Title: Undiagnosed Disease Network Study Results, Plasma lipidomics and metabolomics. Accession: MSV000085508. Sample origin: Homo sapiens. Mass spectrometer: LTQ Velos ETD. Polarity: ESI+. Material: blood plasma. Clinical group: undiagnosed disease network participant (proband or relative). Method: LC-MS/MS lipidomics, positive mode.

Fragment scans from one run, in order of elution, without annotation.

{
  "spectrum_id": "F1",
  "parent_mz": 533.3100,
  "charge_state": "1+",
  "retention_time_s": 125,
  "Mz": [97.0645, 99.0441, 133.0854, 288.9100, 300.9108, 304.9055, 347.9232, 415.8586, 474.8709, 492.8846],
  "abundance": [118, 100, 149, 406, 127, 143, 300, 196, 1000, 203]
}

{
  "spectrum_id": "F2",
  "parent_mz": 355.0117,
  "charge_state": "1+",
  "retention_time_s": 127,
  "Mz": [239.0876, 247.1277, 255.1548, 267.1795, 292.9590, 295.0045, 297.0846, 308.9511, 311.0353, 337.0675],
  "abundance": [65, 108, 56, 112, 322, 515, 68, 950, 128, 1000]
}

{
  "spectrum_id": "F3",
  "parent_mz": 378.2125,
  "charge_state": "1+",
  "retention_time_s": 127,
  "Mz": [97.0773, 99.1303, 113.0306, 115.1071, 123.1314, 157.2005, 332.1150, 332.9951, 360.3948, 361.1752],
  "abundance": [278, 575, 279, 460, 273, 381, 283, 1000, 535, 601]
}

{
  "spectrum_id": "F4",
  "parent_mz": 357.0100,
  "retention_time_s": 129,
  "Mz": [143.0817, 247.0927, 252.9975, 267.0131, 295.0084, 296.9873, 311.0030, 313.0182, 338.9975, 357.0090],
  "abundance": [18, 111, 20, 25, 15, 179, 152, 16, 17, 1000]
}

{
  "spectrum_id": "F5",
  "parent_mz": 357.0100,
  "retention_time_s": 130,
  "Mz": [247.1064, 269.1341, 295.0165, 296.9607, 299.1663, 311.0114, 313.1725, 321.3626, 339.0633, 340.2752],
  "abundance": [138, 74, 433, 472, 71, 1000, 106, 136, 842, 104]
}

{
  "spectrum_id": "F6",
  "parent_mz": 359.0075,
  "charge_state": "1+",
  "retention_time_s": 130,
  "Mz": [247.0939, 277.2327, 297.1169, 298.1313, 299.1016, 313.0214, 314.1764, 340.1809, 341.1021, 342.1720],
  "abundance": [111, 120, 407, 121, 482, 870, 116, 107, 1000, 261]
}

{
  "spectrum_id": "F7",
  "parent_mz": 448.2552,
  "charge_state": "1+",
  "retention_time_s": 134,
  "Mz": [97.1136, 99.1029, 109.0713, 115.1149, 157.0729, 169.1077, 318.1618, 413.1184, 430.2361, 431.1823],
  "abundance": [96, 94, 95, 122, 120, 183, 274, 253, 200, 1000]
}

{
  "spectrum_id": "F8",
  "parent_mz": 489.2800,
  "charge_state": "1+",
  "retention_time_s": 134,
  "Mz": [367.8928, 401.1284, 429.2050, 431.3267, 445.2259, 453.1734, 454.2871, 471.3184, 472.2558, 480.7299],
  "abundance": [149, 115, 152, 112, 90, 136, 153, 1000, 624, 879]
}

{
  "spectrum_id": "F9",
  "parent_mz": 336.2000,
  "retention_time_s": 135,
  "Mz": [101.0377, 164.1520, 222.1401, 276.2478, 278.2267, 290.3027, 292.2033, 301.3039, 318.2106, 319.1586],
  "abundance": [75, 75, 88, 101, 95, 88, 115, 67, 1000, 316]
}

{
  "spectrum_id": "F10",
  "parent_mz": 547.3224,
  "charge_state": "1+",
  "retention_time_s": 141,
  "Mz": [177.1588, 417.2364, 459.3458, 503.3517, 511.2091, 512.3403, 529.2437, 530.2443, 538.7189, 547.3303],
  "abundance": [107, 123, 116, 94, 95, 174, 697, 542, 192, 1000]
}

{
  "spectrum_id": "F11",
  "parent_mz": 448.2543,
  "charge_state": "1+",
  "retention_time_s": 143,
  "Mz": [97.0330, 99.1085, 113.0676, 123.0580, 157.0949, 169.0581, 318.1933, 413.2191, 430.3719, 431.1902],
  "abundance": [119, 129, 144, 113, 140, 248, 339, 227, 330, 1000]
}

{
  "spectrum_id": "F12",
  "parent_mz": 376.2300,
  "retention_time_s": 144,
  "Mz": [97.0567, 99.0439, 113.1180, 123.0497, 157.0146, 169.1502, 299.1832, 341.1366, 358.1569, 359.1745],
  "abundance": [151, 311, 87, 70, 406, 67, 55, 320, 280, 1000]
}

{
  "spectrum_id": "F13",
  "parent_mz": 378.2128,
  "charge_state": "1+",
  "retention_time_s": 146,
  "Mz": [99.0365, 111.1458, 113.0616, 123.1410, 141.0551, 157.0737, 248.1137, 327.1816, 360.3315, 361.3092],
  "abundance": [698, 345, 414, 259, 384, 398, 342, 251, 994, 1000]
}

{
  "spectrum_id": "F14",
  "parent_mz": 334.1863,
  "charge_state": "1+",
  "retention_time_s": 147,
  "Mz": [97.0514, 99.0454, 101.0691, 115.0909, 149.0876, 157.1286, 169.1062, 171.0501, 316.2050, 317.1227],
  "abundance": [243, 263, 218, 236, 319, 192, 245, 234, 567, 1000]
}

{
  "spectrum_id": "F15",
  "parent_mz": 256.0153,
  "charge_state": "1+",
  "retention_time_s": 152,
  "Mz": [137.1636, 196.1304, 197.0973, 213.2331, 237.1287, 238.0918, 239.1476],
  "abundance": [43, 162, 79, 42, 49, 1000, 403]
}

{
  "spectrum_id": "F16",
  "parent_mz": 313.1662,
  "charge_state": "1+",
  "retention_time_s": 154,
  "Mz": [100.8731, 109.1012, 123.0412, 124.0287, 181.0837, 183.0632, 195.0997, 197.0789, 255.1201, 263.8229],
  "abundance": [171, 206, 275, 127, 1000, 461, 160, 147, 258, 129]
}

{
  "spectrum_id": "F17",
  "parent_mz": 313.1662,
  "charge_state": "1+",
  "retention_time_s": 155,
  "Mz": [181.1128, 183.0248, 195.0350, 225.2067, 253.2663, 255.1097, 267.1480, 277.2627, 295.1293, 296.1674],
  "abundance": [350, 250, 187, 206, 202, 268, 337, 149, 1000, 176]
}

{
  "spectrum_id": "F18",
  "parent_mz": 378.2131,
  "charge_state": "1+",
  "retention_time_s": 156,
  "Mz": [97.0647, 99.0440, 111.0810, 113.0593, 123.0799, 138.0443, 141.0920, 184.8852, 223.0882, 298.7885],
  "abundance": [1000, 930, 340, 874, 481, 733, 414, 306, 310, 304]
}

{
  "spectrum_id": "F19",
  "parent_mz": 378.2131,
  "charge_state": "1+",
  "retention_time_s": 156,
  "Mz": [97.0875, 99.0667, 115.0419, 123.0473, 157.1799, 248.2167, 318.0235, 360.1696, 361.2499, 378.2144],
  "abundance": [76, 153, 153, 108, 121, 122, 88, 167, 289, 1000]
}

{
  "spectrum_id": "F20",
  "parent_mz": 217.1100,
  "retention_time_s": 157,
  "Mz": [82.9636, 155.1226, 158.0645, 161.1468, 171.1203, 173.1256, 175.1582, 176.0940, 189.2213, 199.2555],
  "abundance": [83, 260, 90, 152, 224, 1000, 333, 182, 273, 685]
}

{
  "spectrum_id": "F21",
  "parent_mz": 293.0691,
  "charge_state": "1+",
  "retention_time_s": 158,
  "Mz": [128.9536, 179.0670, 205.1567, 233.1150, 235.0948, 275.1629],
  "abundance": [1000, 43, 95, 98, 44, 68]
}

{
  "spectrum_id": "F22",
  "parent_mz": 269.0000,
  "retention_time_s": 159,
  "Mz": [104.9922, 186.9121, 186.9955],
  "abundance": [1000, 70, 281]
}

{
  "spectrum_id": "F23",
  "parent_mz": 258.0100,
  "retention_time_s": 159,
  "Mz": [257.0188, 257.0996, 257.1323, 257.1402, 257.9549, 258.0122, 258.0554, 258.0672, 258.0979, 258.1288],
  "abundance": [140, 230, 9, 9, 7, 1000, 6, 6, 32, 8]
}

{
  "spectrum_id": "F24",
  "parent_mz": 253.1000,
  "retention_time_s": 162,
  "Mz": [210.0809, 236.0864],
  "abundance": [531, 1000]
}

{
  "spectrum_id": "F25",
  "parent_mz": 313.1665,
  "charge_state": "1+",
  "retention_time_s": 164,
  "Mz": [137.1670, 181.1282, 183.1135, 195.1422, 225.2295, 231.2475, 255.1457, 267.3170, 295.1459, 296.2344],
  "abundance": [374, 563, 407, 558, 366, 394, 531, 411, 1000, 537]
}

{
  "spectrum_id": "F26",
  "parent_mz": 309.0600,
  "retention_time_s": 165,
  "Mz": [123.0417, 144.9278, 179.0675, 193.0841, 207.0996, 221.1151, 226.9048, 249.1103, 251.0888, 291.1584],
  "abundance": [560, 895, 365, 608, 454, 477, 978, 1000, 558, 347]
}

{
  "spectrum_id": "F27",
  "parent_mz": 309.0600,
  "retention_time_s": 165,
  "Mz": [123.1006, 179.0785, 193.1327, 209.1379, 221.1320, 227.0598, 235.1747, 249.1550, 251.1393, 291.1743],
  "abundance": [197, 229, 225, 201, 283, 436, 188, 642, 518, 1000]
}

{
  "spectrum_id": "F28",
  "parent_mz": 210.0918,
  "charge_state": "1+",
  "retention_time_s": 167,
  "Mz": [191.1553, 192.1103, 193.1360],
  "abundance": [289, 1000, 473]
}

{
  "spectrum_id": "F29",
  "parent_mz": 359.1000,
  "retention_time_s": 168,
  "Mz": [111.0808, 123.0422, 132.9876, 175.0348, 197.0777, 255.1207, 271.0992, 277.0551, 277.0951, 299.1203],
  "abundance": [75, 72, 89, 46, 76, 95, 69, 79, 1000, 54]
}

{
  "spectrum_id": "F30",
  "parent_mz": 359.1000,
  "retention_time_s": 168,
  "Mz": [123.0859, 197.2343, 213.1169, 255.1937, 271.1461, 277.0806, 299.1999, 301.1848, 341.1060, 342.1360],
  "abundance": [90, 92, 85, 117, 236, 1000, 266, 96, 469, 125]
}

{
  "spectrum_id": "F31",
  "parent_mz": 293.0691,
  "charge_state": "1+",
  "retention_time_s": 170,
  "Mz": [119.0757, 128.9527],
  "abundance": [441, 1000]
}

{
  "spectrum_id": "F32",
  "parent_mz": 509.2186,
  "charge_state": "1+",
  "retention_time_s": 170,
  "Mz": [237.0671, 255.0288, 265.1462, 321.1255, 323.1418, 379.2411, 421.1851, 435.0686, 449.2631, 491.1901],
  "abundance": [475, 1000, 334, 384, 434, 681, 592, 356, 820, 435]
}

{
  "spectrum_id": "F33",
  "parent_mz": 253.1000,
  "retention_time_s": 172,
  "Mz": [210.0747, 236.0797],
  "abundance": [175, 1000]
}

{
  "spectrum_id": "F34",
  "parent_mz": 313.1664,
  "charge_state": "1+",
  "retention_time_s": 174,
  "Mz": [123.1584, 164.0672, 171.0812, 181.0652, 225.2663, 227.1204, 235.2441, 255.1584, 267.2446, 295.2119],
  "abundance": [101, 116, 100, 130, 168, 101, 132, 293, 271, 1000]
}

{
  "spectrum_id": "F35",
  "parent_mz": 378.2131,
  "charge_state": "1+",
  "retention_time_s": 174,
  "Mz": [97.1289, 99.0567, 101.1048, 113.0492, 115.1504, 141.0910, 157.0313, 248.2129, 360.2866, 361.1753],
  "abundance": [428, 676, 389, 412, 535, 265, 499, 408, 782, 1000]
}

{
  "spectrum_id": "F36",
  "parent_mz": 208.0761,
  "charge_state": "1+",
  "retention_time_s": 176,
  "Mz": [138.1371, 148.1857, 151.1611, 162.0441, 164.2083, 166.2001, 180.1363, 181.0987, 189.2072, 190.1393],
  "abundance": [63, 53, 60, 97, 163, 327, 1000, 98, 383, 371]
}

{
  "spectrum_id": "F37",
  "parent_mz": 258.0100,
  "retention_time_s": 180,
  "Mz": [111.0801, 113.0598, 160.0840, 192.0732, 198.1628, 223.1337, 241.1089, 241.1430, 258.0125],
  "abundance": [8, 95, 37, 5, 9, 16, 9, 16, 1000]
}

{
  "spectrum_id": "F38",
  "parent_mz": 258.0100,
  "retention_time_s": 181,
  "Mz": [113.0754, 160.0839, 223.1591, 240.1881, 241.1279],
  "abundance": [304, 231, 93, 189, 1000]
}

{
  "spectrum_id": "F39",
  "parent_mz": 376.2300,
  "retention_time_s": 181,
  "Mz": [99.0206, 113.0862, 123.1169, 157.0286, 169.0562, 299.1865, 316.1342, 341.1532, 358.2366, 359.1434],
  "abundance": [331, 75, 58, 439, 76, 69, 64, 326, 238, 1000]
}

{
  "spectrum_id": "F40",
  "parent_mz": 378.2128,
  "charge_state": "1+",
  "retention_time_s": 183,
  "Mz": [96.9946, 99.0777, 111.0755, 113.0921, 115.1244, 141.1262, 157.1174, 248.2415, 360.2896, 361.1269],
  "abundance": [383, 599, 280, 321, 531, 320, 438, 388, 632, 1000]
}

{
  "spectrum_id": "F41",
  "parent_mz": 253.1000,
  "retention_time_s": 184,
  "Mz": [123.0616, 193.0930, 195.0818, 207.1197, 210.0633, 211.1166, 217.1320, 225.2017, 235.1100, 236.0479],
  "abundance": [100, 167, 125, 118, 101, 81, 218, 64, 976, 1000]
}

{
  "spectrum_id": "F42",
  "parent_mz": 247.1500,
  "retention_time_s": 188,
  "Mz": [113.0293, 131.1273, 173.1095, 187.1188, 189.0797, 191.1408, 201.2428, 205.2155, 229.1592, 230.1719],
  "abundance": [326, 214, 127, 235, 353, 99, 154, 234, 1000, 339]
}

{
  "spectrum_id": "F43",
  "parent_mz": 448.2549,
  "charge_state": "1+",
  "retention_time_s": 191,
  "Mz": [99.0586, 115.0515, 141.0530, 157.0236, 169.1323, 318.1844, 371.2454, 413.2625, 430.3418, 431.2270],
  "abundance": [141, 121, 102, 124, 248, 350, 120, 330, 354, 1000]
}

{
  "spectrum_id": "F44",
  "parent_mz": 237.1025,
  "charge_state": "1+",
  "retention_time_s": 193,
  "Mz": [104.0274, 123.0402, 177.1698, 179.1025, 191.1166, 194.0794, 195.1018, 201.1532, 219.1516, 237.1002],
  "abundance": [50, 66, 134, 169, 106, 272, 111, 89, 1000, 976]
}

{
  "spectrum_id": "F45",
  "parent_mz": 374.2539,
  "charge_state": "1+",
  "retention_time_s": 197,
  "Mz": [113.0597, 146.1177, 374.2539],
  "abundance": [366, 690, 1000]
}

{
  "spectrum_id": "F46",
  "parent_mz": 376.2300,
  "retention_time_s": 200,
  "Mz": [97.0829, 99.0265, 111.1026, 113.0679, 115.1374, 123.0477, 157.0406, 341.1697, 358.2115, 359.1712],
  "abundance": [106, 357, 70, 99, 64, 66, 437, 381, 260, 1000]
}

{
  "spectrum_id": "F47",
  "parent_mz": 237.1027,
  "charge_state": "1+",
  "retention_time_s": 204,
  "Mz": [109.1236, 123.0659, 177.1955, 179.1407, 191.1265, 194.1061, 195.1964, 209.1424, 219.1266],
  "abundance": [47, 49, 134, 154, 92, 174, 61, 54, 1000]
}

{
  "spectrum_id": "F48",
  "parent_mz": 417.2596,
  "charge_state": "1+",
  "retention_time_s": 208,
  "Mz": [99.0351, 113.1548, 123.1343, 157.0446, 341.1313, 355.1977, 373.3159, 383.1686, 400.1873, 401.1845],
  "abundance": [76, 57, 54, 75, 116, 72, 65, 269, 211, 1000]
}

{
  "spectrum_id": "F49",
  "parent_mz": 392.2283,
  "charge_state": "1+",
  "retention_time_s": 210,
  "Mz": [99.0403, 113.0870, 115.0794, 157.0932, 332.3549, 340.9775, 357.2139, 374.2323, 375.1640, 392.2271],
  "abundance": [294, 191, 145, 210, 120, 140, 394, 810, 1000, 922]
}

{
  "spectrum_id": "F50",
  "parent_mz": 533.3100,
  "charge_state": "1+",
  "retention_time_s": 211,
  "Mz": [403.2090, 459.1755, 473.1811, 475.2907, 497.3821, 498.3067, 515.2942, 516.2510, 522.1461, 524.7931],
  "abundance": [325, 156, 319, 219, 145, 236, 1000, 456, 217, 706]
}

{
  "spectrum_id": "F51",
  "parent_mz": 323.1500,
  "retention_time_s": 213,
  "Mz": [123.0353, 209.0602, 223.0712, 235.1723, 263.1856, 265.1091, 277.1145, 287.1744, 305.1728, 323.1512],
  "abundance": [32, 38, 23, 31, 99, 52, 57, 39, 303, 1000]
}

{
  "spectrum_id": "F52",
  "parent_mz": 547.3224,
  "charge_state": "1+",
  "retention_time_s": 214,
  "Mz": [417.2999, 449.1978, 459.2368, 487.1873, 489.2310, 511.3192, 512.3476, 528.7579, 529.4586, 530.2501],
  "abundance": [451, 137, 146, 246, 267, 139, 293, 391, 1000, 723]
}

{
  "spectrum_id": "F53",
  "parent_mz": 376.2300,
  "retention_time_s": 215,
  "Mz": [99.0362, 101.0843, 113.0625, 123.1033, 157.0477, 169.1220, 299.0609, 341.1862, 358.3507, 359.1741],
  "abundance": [443, 80, 138, 71, 495, 78, 79, 372, 286, 1000]
}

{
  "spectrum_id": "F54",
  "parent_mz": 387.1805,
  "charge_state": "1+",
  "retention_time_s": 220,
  "Mz": [97.0140, 105.0454, 119.0193, 127.0077, 233.0766, 263.0279, 265.0529, 281.0544, 369.2344],
  "abundance": [52, 1000, 58, 157, 53, 132, 68, 391, 129]
}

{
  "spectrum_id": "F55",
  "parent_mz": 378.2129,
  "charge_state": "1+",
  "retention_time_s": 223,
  "Mz": [97.0205, 99.0202, 101.0673, 111.0566, 113.0133, 115.0626, 141.0645, 156.9778, 360.3083, 361.1478],
  "abundance": [559, 719, 289, 474, 694, 657, 379, 518, 912, 1000]
}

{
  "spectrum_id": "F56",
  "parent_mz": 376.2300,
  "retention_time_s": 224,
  "Mz": [99.0245, 113.1015, 115.0458, 123.1083, 157.0308, 169.1248, 299.1756, 313.1557, 341.1616, 359.1971],
  "abundance": [419, 114, 64, 60, 562, 95, 82, 64, 406, 1000]
}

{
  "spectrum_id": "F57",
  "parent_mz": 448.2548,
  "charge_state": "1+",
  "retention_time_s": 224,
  "Mz": [98.9619, 115.0793, 123.0995, 157.1311, 169.1394, 204.1366, 318.1901, 413.1815, 430.3682, 431.2148],
  "abundance": [143, 146, 149, 128, 218, 128, 315, 241, 435, 1000]
}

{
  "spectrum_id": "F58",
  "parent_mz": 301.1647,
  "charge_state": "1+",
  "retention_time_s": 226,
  "Mz": [127.0451, 213.1128, 227.2056, 240.3000, 241.1599, 255.2412, 265.2330, 273.2493, 283.2067, 284.2567],
  "abundance": [122, 130, 133, 415, 204, 182, 261, 125, 1000, 276]
}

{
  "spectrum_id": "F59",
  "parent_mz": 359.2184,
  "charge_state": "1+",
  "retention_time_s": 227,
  "Mz": [211.1011, 251.2990, 255.1467, 271.1566, 299.1607, 313.1509, 316.9810, 324.3075, 341.2067, 342.2001],
  "abundance": [79, 79, 108, 282, 171, 302, 89, 102, 1000, 577]
}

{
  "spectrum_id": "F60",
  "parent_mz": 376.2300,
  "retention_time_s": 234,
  "Mz": [97.0531, 99.0331, 113.1126, 157.0794, 169.1226, 299.1739, 341.1425, 358.4232, 359.2365, 376.2354],
  "abundance": [136, 344, 82, 437, 89, 98, 382, 223, 1000, 308]
}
